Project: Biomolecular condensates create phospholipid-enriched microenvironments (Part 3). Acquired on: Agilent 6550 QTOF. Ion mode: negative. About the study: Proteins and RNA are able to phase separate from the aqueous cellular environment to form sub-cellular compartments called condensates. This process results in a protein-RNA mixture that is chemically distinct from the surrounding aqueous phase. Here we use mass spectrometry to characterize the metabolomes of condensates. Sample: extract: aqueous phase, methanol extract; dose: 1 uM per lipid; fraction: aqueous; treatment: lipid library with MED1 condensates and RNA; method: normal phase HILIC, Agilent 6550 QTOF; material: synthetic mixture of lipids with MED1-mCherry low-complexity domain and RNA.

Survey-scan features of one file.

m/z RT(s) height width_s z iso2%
261.073 1456 1.6e4 13 - -
262.069 1465 2.7e4 97 - -
172.070 1465 1.5e4 13 - -
247.094 1469 3.8e4 95 - -
387.024 1469 1.6e4 29 - -
294.091 1481 2.6e4 84 - -
289.265 1483 1.7e4 14 - -
373.008 1483 1.6e4 86 - -
137.992 1486 1.7e4 90 - -
324.190 1489 1.4e4 7 - -
226.988 1490 1.5e4 22 - -
152.007 1503 2.0e4 77 - -
167.019 1504 1.6e4 43 - -
349.063 1506 2.0e4 48 - -
391.008 1511 1.9e4 53 - -
335.047 1512 2.8e4 92 - -
61.018 1512 1.5e4 114 - -
193.016 1517 1.3e4 8 - -
300.986 1519 9.8e3 22 - -
134.993 1522 9.6e3 15 - -
357.028 1523 1.2e4 28 - -
192.020 1528 8.0e3 5 - -
163.988 1529 2.2e4 40 - -
663.135 1529 9.0e3 13 - -
263.164 1529 6.2e3 10 - -
179.000 1530 3.5e4 59 - -
641.152 1530 1.1e4 18 - -
164.985 1531 3.8e4 57 - -
178.004 1532 1.8e4 37 - -
627.137 1532 9.4e3 15 - -
299.990 1532 6.6e3 8 - -
339.018 1533 9.0e3 18 - -
605.155 1533 8.8e3 23 - -
253.999 1533 6.3e3 21 - -
325.986 1533 6.2e3 13 - -
161.936 1533 6.0e3 18 - -
294.016 1533 5.1e3 12 - -
224.008 1534 7.4e3 19 - -
405.159 1534 5.0e3 16 - -
207.995 1535 1.7e4 28 - -
